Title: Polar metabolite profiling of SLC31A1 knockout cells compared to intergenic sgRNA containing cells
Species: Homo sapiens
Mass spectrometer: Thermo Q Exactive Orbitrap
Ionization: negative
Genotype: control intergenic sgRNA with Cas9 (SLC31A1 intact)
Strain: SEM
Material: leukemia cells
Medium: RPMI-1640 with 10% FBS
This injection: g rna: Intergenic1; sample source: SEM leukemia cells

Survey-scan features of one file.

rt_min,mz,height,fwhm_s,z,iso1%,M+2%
12.51,164.028,9.2e4,7,-,-,-
12.52,197.977,1.3e6,26,-,-,-
12.52,277.020,1.3e5,34,-,-,-
12.52,463.073,9.4e4,14,-,-,-
12.54,261.025,3.4e5,12,-,-,-
12.54,259.046,3.0e5,12,-,-,-
12.54,199.024,1.2e5,29,-,-,-
12.54,213.999,1.1e5,8,-,-,-
12.54,405.068,1.0e5,19,-,-,-
12.54,350.975,1.0e5,20,-,-,-
12.54,421.062,1.0e5,31,-,-,-
12.54,300.036,9.3e4,12,-,-,-
12.54,428.933,8.5e4,77,-,-,-
12.54,380.052,8.4e4,8,-,-,-
12.56,153.990,5.7e5,21,-,-,-
12.56,321.047,5.6e5,13,1,12,-
12.56,227.020,2.4e5,39,-,-,-
12.56,303.036,2.2e5,41,-,-,-
12.56,349.078,9.2e4,26,-,-,-
12.56,151.040,9.1e4,25,-,-,-
12.56,285.025,8.5e4,18,-,-,-
12.58,108.004,8.9e5,12,1,11,-
12.58,76.970,8.4e5,28,-,-,-
12.58,337.041,6.4e5,13,1,15,-
12.58,215.020,4.4e5,21,-,-,-
12.58,116.928,2.8e5,20,-,-,-
12.58,381.048,2.4e5,15,-,-,-
12.58,459.905,1.7e5,45,-,-,-
12.58,124.003,1.4e5,26,-,-,-
12.58,156.004,1.4e5,34,-,-,-
12.58,361.041,1.3e5,29,-,-,-
12.60,87.009,2.6e5,11,-,-,-
12.60,123.994,1.3e5,19,-,-,-
12.60,656.891,9.5e4,9,-,-,-
12.60,253.035,9.3e4,9,-,-,-
12.60,271.046,9.3e4,19,-,-,-
12.60,281.997,8.7e4,9,-,-,-
12.62,319.031,2.5e5,13,-,-,-
12.62,181.014,1.6e5,22,-,-,-
12.62,214.985,1.2e5,97,-,-,-
12.62,197.964,1.1e5,15,-,-,-
12.62,136.040,1.1e5,21,-,-,-
12.62,155.035,9.9e4,25,-,-,-
12.62,440.944,9.4e4,14,-,-,-
12.64,197.010,2.8e5,19,-,-,-
12.64,363.038,1.7e5,12,-,-,-
12.64,311.041,9.2e4,16,-,-,-
12.66,304.078,3.5e5,11,-,-,-
12.66,125.007,3.4e5,34,-,-,-
12.66,153.948,2.8e5,20,-,-,-
12.66,211.025,1.5e5,26,-,-,-
12.66,255.015,1.3e5,21,-,-,-
12.66,286.068,1.2e5,12,-,-,-
12.66,108.001,8.5e4,9,-,-,-
12.68,197.914,7.2e5,16,-,-,-
12.68,154.005,2.6e5,50,-,-,-
12.68,103.999,9.4e4,54,-,-,-
12.70,377.036,1.8e5,18,-,-,-
12.70,306.055,9.4e4,13,-,-,-
12.70,197.954,9.2e4,6,-,-,-
12.70,155.996,8.9e4,23,-,-,-
12.70,137.998,8.5e4,19,-,-,-
12.72,108.003,9.8e5,9,-,-,-
12.72,200.994,1.7e5,33,-,-,-
12.72,236.105,8.8e4,8,-,-,-
12.72,157.087,8.5e4,11,-,-,-
12.74,154.049,2.9e5,38,-,-,-
12.76,109.999,1.0e5,16,-,-,-
12.76,100.986,9.1e4,38,-,-,-
12.78,366.029,1.0e5,12,-,-,-
12.80,117.019,4.6e5,13,-,-,-
12.80,156.001,4.1e5,35,-,-,-
12.80,153.946,3.6e5,18,-,-,-
12.80,197.958,3.1e5,13,-,-,-
12.80,153.977,1.2e5,25,-,-,-
12.80,219.051,8.6e4,11,-,-,-
12.82,136.994,1.1e6,47,-,-,-
12.82,385.041,5.4e5,13,1,21,-
12.82,198.018,2.2e5,8,-,-,-
12.82,220.147,1.6e5,33,-,-,-
12.82,239.140,1.1e5,49,-,-,-
12.82,74.993,1.0e5,21,-,-,-
12.82,111.994,9.4e4,36,-,-,-
12.82,154.018,9.4e4,20,-,-,-
12.82,410.019,8.6e4,20,-,-,-
12.84,108.003,1.0e6,6,-,-,-
12.84,122.991,4.3e5,53,-,-,-
12.84,96.004,2.2e5,40,-,-,-
12.84,91.022,2.1e5,38,-,-,-
12.84,325.933,1.5e5,19,-,-,-
12.84,154.014,1.5e5,5,-,-,-
12.84,277.959,1.4e5,33,-,-,-
12.84,462.926,1.0e5,8,-,-,-
12.86,138.986,5.2e5,48,-,-,-
12.86,154.994,2.7e5,42,-,-,-
12.86,154.966,2.0e5,16,-,-,-
12.86,126.986,1.6e5,50,-,-,-
12.86,124.994,1.5e5,15,-,-,-
12.86,124.998,1.3e5,33,-,-,-
12.86,327.036,1.1e5,57,-,-,-
12.86,168.012,1.1e5,15,-,-,-
12.86,427.940,9.6e4,27,-,-,-
12.86,138.002,8.7e4,25,-,-,-
12.86,257.925,8.5e4,21,-,-,-
12.88,151.994,1.3e6,41,1,10,63
12.88,198.986,1.2e6,50,-,-,-
12.88,154.996,7.1e5,40,-,-,-
12.88,135.986,6.6e5,42,-,-,-
12.88,460.900,4.5e5,52,-,-,-
12.88,156.996,3.4e5,45,-,-,-
12.88,259.961,2.8e5,21,-,-,-
12.88,275.964,2.6e5,32,-,-,-
12.88,235.942,1.5e5,22,-,-,-
12.88,95.014,1.2e5,54,-,-,-
12.88,171.030,9.1e4,29,-,-,-
12.90,110.991,1.1e6,47,-,-,-
12.90,458.902,8.8e5,53,-,-,-
12.90,219.968,6.8e5,35,-,-,-
12.90,297.912,5.3e5,43,-,-,-
12.90,125.007,5.2e5,18,-,-,-
12.90,239.020,2.3e5,22,-,-,-
12.90,440.944,1.4e5,6,-,-,-
12.90,201.986,1.4e5,35,-,-,-
12.92,152.989,9.9e5,281,-,-,-
12.92,139.994,5.8e5,52,-,-,-
12.92,219.015,3.5e5,12,-,-,-
12.92,418.963,2.4e5,29,-,-,-
12.92,167.989,2.3e5,55,-,-,-
12.92,107.991,1.1e5,34,-,-,-
12.94,198.002,4.5e5,41,-,-,-
12.94,201.004,2.3e5,13,-,-,-
12.94,154.007,1.8e5,34,-,-,-
12.94,181.014,9.2e4,76,-,-,-
12.94,333.019,9.1e4,16,-,-,-
12.96,153.992,5.5e5,4,-,-,-
12.96,123.994,1.4e5,12,-,-,-
12.96,212.002,1.1e5,69,-,-,-
12.96,317.052,1.1e5,58,-,-,-
12.96,123.995,1.1e5,13,-,-,-
12.96,137.997,9.8e4,7,-,-,-
12.97,153.991,7.3e5,14,-,-,-
12.97,226.018,2.7e5,37,-,-,-
12.97,198.018,1.3e5,13,-,-,-
12.97,313.057,1.2e5,26,-,-,-
12.97,138.968,1.2e5,21,-,-,-
12.97,300.036,9.7e4,12,-,-,-
12.97,227.201,8.8e4,13,-,-,-
12.99,87.009,2.7e5,18,-,-,-
12.99,357.046,2.2e5,27,-,-,-
13.03,307.031,3.6e5,28,-,-,-
13.03,201.040,2.6e5,13,-,-,-
13.03,295.031,2.0e5,18,-,-,-
13.05,521.983,6.5e5,17,1,15,-
13.05,543.950,5.1e5,13,1,34,18
13.05,233.030,2.5e5,18,-,-,-
13.05,75.009,2.0e5,62,-,-,-
13.05,271.473,1.7e5,17,-,-,-
13.05,337.041,1.3e5,25,-,-,-
13.05,442.017,8.7e4,9,-,-,-
13.07,87.009,3.2e5,13,-,-,-
13.11,391.052,3.4e5,14,1,17,-
13.11,216.015,2.6e5,14,-,-,-
13.11,117.019,1.7e5,5,-,-,-
13.13,305.051,1.2e6,13,1,13,-
13.13,209.009,2.0e5,15,-,-,-
13.13,309.046,1.7e5,23,-,-,-
13.17,363.057,2.1e5,14,-,-,-
13.17,403.052,1.4e5,38,-,-,-
13.17,265.020,9.6e4,15,-,-,-
13.19,381.031,4.3e5,13,1,15,-
13.19,331.031,1.4e5,75,-,-,-
13.19,579.028,1.1e5,12,-,-,-
13.21,375.057,3.2e5,31,1,19,-
13.21,153.019,1.0e5,39,-,-,-
13.25,236.020,9.6e5,13,1,15,-
13.25,353.036,1.9e5,16,-,-,-
13.27,247.010,3.5e5,12,1,10,-
13.27,249.025,9.6e4,20,-,-,-
13.29,345.047,1.3e5,69,-,-,-
13.29,329.052,1.0e5,22,-,-,-
13.33,263.041,3.0e5,16,-,-,-
13.33,227.020,1.8e5,17,-,-,-
13.35,197.009,4.3e5,17,1,12,-
13.35,125.024,2.4e5,17,-,-,-
13.35,151.004,1.9e5,13,-,-,-
13.37,313.997,3.2e5,12,1,17,-
13.37,203.020,2.1e5,13,-,-,-
13.37,243.015,1.1e5,25,-,-,-
13.37,239.871,8.9e4,38,-,-,-
13.37,155.035,8.8e4,17,-,-,-
13.37,240.054,8.8e4,12,-,-,-
13.37,236.870,8.6e4,29,-,-,-
13.39,321.047,2.4e5,16,-,-,-
13.39,238.870,1.6e5,34,-,-,-
13.39,405.068,1.1e5,22,-,-,-
13.39,265.935,8.6e4,20,-,-,-
13.39,242.873,8.5e4,37,-,-,-
13.43,240.871,2.1e5,32,-,-,-
13.43,154.015,1.5e5,124,-,-,-
13.43,255.015,1.1e5,17,-,-,-
